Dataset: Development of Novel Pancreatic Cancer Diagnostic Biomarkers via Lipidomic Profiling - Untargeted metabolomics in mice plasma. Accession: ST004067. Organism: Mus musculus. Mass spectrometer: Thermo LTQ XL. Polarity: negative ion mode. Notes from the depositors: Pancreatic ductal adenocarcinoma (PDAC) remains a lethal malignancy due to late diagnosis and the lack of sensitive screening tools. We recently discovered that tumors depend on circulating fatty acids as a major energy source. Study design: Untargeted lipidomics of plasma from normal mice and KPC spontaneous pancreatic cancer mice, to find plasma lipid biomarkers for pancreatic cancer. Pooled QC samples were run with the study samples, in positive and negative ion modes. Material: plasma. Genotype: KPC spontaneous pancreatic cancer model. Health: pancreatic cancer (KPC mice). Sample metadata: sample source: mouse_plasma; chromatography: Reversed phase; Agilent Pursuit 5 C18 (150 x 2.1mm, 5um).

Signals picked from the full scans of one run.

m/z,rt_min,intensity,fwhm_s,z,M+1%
219.0,0.20,3.1e4,31,-,-
219.0,0.94,2.6e4,13,-,-
160.8,1.03,7.0e5,5,-,-
162.8,1.03,6.7e5,5,-,-
164.8,1.03,2.4e5,5,-,-
154.9,1.03,1.3e5,5,-,-
215.0,1.09,1.7e6,6,-,-
217.0,1.09,5.3e5,6,-,-
268.8,1.09,5.0e5,3,-,-
94.9,1.09,4.7e5,6,-,-
266.8,1.09,3.2e5,3,-,-
270.8,1.09,3.1e5,3,-,-
152.9,1.09,2.9e5,4,-,-
150.9,1.09,2.7e5,5,-,-
124.0,1.09,2.3e5,3,-,-
210.8,1.09,2.1e5,3,-,-
269.1,1.10,3.8e5,8,-,-
92.9,1.10,2.6e5,8,-,-
278.8,1.11,2.6e5,4,-,-
218.9,1.12,1.8e5,3,-,-
220.9,1.12,1.6e5,3,-,-
286.9,1.13,2.2e5,8,-,-
288.9,1.13,2.1e5,7,-,-
179.1,1.15,5.1e5,10,-,-
101.0,1.17,2.0e5,9,-,-
161.0,1.19,1.5e5,5,-,-
89.0,1.20,2.3e5,10,-,-
113.0,1.20,2.2e5,8,-,-
170.9,1.25,2.1e5,10,-,-
113.0,1.26,1.6e6,9,-,-
157.0,1.26,1.3e6,10,-,-
103.0,1.26,9.0e5,14,-,-
238.9,1.26,5.2e5,10,-,-
249.0,1.26,5.1e5,9,-,-
306.9,1.26,3.9e5,10,-,-
181.0,1.26,3.5e5,9,-,-
105.0,1.26,3.1e5,13,-,-
316.9,1.26,2.7e5,6,-,-
293.0,1.26,1.9e5,3,-,-
240.9,1.26,1.7e5,4,-,-
277.1,1.27,4.6e5,4,-,-
201.0,1.29,3.3e5,11,-,-
296.9,1.29,3.1e5,13,-,-
149.0,1.29,2.1e5,6,-,-
298.9,1.29,1.8e5,9,-,-
147.0,1.30,6.1e5,14,-,-
228.9,1.30,2.9e5,14,-,-
230.9,1.30,1.9e5,11,-,-
286.9,1.32,2.3e5,3,-,-
288.9,1.32,2.1e5,3,-,-
278.8,1.32,2.4e5,4,-,-
218.9,1.32,1.7e5,3,-,-
220.9,1.32,1.7e5,2,-,-
187.0,1.33,1.7e6,3,-,-
115.0,1.33,4.5e5,3,-,-
92.9,1.34,2.4e5,15,-,-
249.1,1.35,1.7e6,3,-,-
114.1,1.35,1.7e6,3,-,-
268.8,1.36,5.4e5,8,-,-
270.8,1.36,3.3e5,9,-,-
152.9,1.36,2.9e5,14,-,-
210.8,1.36,2.2e5,9,-,-
172.0,1.36,1.9e5,2,-,-
208.8,1.36,1.7e5,6,-,-
266.8,1.37,3.2e5,8,-,-
150.9,1.39,3.1e5,14,-,-
164.8,1.44,3.8e5,46,-,-
283.1,1.44,1.4e5,2,-,-
117.0,1.46,1.2e5,8,-,-
251.1,1.47,6.9e5,6,-,-
217.1,1.47,5.4e5,6,-,-
173.1,1.47,3.6e5,6,-,-
338.1,1.47,3.1e5,6,-,-
116.1,1.47,3.0e5,6,-,-
203.1,1.47,1.8e5,4,-,-
130.1,1.57,7.6e5,8,-,-
188.0,1.57,2.3e5,8,-,-
117.0,1.57,1.5e5,5,-,-
265.1,1.59,1.7e6,7,1,10
231.1,1.59,9.1e5,8,1,14
299.1,1.59,6.3e5,8,-,-
187.1,1.59,5.8e5,8,-,-
164.1,1.59,5.5e5,8,-,-
221.1,1.59,2.6e5,8,-,-
323.1,1.59,1.7e5,6,-,-
92.9,1.67,1.0e5,34,-,-
410.2,1.71,1.9e6,10,1,23
160.8,1.71,1.1e6,46,-,-
162.8,1.71,1.1e6,46,-,-
420.2,1.71,9.7e5,9,1,24
374.2,1.71,6.7e5,9,1,21
412.2,1.71,6.2e5,9,1,19
154.9,1.71,1.7e5,38,-,-
156.9,1.71,1.2e5,33,-,-
297.2,1.80,8.1e4,10,-,-
270.8,1.80,7.8e4,12,-,-
266.8,1.80,6.7e4,14,-,-
158.9,1.88,8.2e4,14,-,-
197.8,1.98,6.2e4,17,-,-
236.1,2.03,7.3e4,7,-,-
221.2,2.04,6.0e4,3,-,-
293.2,2.06,4.3e5,9,1,18
191.1,2.06,1.4e5,9,-,-
233.9,2.09,1.8e5,29,-,-
235.9,2.09,1.1e5,29,-,-
390.2,2.17,4.4e5,7,1,21
164.9,2.17,1.4e5,78,-,-
426.2,2.17,9.9e4,7,-,-
235.2,2.22,6.3e4,7,-,-
166.9,2.32,4.5e4,37,-,-
184.9,2.32,3.6e4,8,-,-
173.0,2.32,3.5e4,32,-,-
219.8,2.33,2.5e5,28,-,-
221.8,2.33,1.7e5,28,-,-
421.2,2.37,3.2e4,4,-,-
132.9,2.48,3.1e4,8,-,-
208.1,2.55,3.7e4,5,-,-
297.2,2.58,2.3e5,26,1,16
265.1,2.58,1.0e5,23,-,-
313.2,2.58,4.3e4,7,-,-
205.0,2.58,3.7e4,39,-,-
212.0,2.60,2.7e4,6,-,-
233.2,2.68,1.8e5,8,-,-
103.0,2.68,1.3e5,61,-,-
232.9,2.68,2.7e4,14,-,-
170.9,2.68,2.6e4,8,-,-
189.0,2.75,3.5e4,24,-,-
309.2,2.77,3.3e4,4,-,-
406.2,2.80,8.8e4,7,-,-
239.2,2.84,8.2e4,8,-,-
311.2,2.89,9.9e5,16,1,17
379.2,2.89,8.0e4,14,-,-
369.1,2.89,4.9e4,10,-,-
105.0,2.90,4.5e4,45,-,-
249.0,2.90,4.2e4,22,-,-
228.2,2.90,4.2e4,3,-,-
173.0,2.94,3.7e4,5,-,-
175.0,2.99,1.9e5,83,-,-
215.0,2.99,6.4e4,57,-,-
181.0,2.99,4.5e4,28,-,-
238.9,2.99,4.1e4,29,-,-
242.9,2.99,4.1e4,29,-,-
377.2,3.07,3.0e5,6,-,-
242.2,3.07,2.7e5,6,-,-
198.1,3.07,2.1e5,6,-,-
427.3,3.11,7.9e5,6,1,24
449.3,3.11,4.2e5,6,-,-
293.2,3.11,2.4e5,7,-,-
451.2,3.11,1.3e5,3,-,-
391.3,3.12,1.0e7,6,1,25
325.2,3.12,1.8e6,11,1,19
459.3,3.12,4.7e5,6,-,-
214.2,3.12,4.0e5,6,-,-
240.2,3.12,3.9e5,6,-,-
429.3,3.12,2.4e5,6,-,-
103.0,3.20,1.0e5,30,-,-
241.2,3.22,1.2e5,5,-,-
164.9,3.22,5.7e4,8,-,-
250.1,3.23,3.9e5,7,1,15
397.2,3.30,4.7e4,4,-,-
339.2,3.33,2.0e6,10,1,20
407.2,3.33,1.3e5,10,-,-
323.2,3.34,7.0e4,4,-,-
313.1,3.34,6.7e4,3,-,-
277.2,3.35,1.6e5,5,-,-
256.2,3.35,1.2e5,5,-,-
391.2,3.36,1.2e5,5,-,-
267.2,3.37,9.0e4,4,-,-
297.2,3.38,1.2e5,8,-,-
417.2,3.39,1.3e5,9,-,-
659.3,3.41,1.1e5,9,-,-
321.2,3.42,1.2e6,7,1,17
635.3,3.42,1.6e5,7,1,35
611.3,3.45,1.4e5,7,-,-
169.0,3.45,1.1e5,111,-,-
489.3,3.45,9.6e4,5,-,-
113.0,3.47,2.8e5,68,-,-
181.0,3.47,5.9e4,17,-,-
485.3,3.48,1.6e5,9,1,36
243.2,3.49,8.2e4,18,-,-
249.0,3.51,6.6e4,28,-,-
512.3,3.54,1.1e5,5,-,-
473.3,3.57,4.2e5,6,1,28
588.4,3.57,2.0e5,3,1,41
586.3,3.57,8.2e4,4,-,-
489.3,3.57,6.8e4,3,-,-
587.3,3.59,1.4e5,5,-,-
562.3,3.60,1.3e5,5,-,-
613.3,3.66,6.2e4,4,-,-
271.2,3.67,9.6e4,26,-,-
257.2,3.67,7.4e4,25,-,-
538.3,3.68,2.9e5,5,-,-
613.3,3.69,9.8e4,3,-,-
378.2,3.69,9.0e4,4,-,-
215.0,3.72,9.3e4,39,-,-
327.2,3.73,1.7e5,4,-,-
525.3,3.73,1.0e5,3,-,-
303.2,3.75,2.2e5,5,-,-
554.3,3.75,1.1e5,4,-,-
476.3,3.76,4.2e5,4,1,24
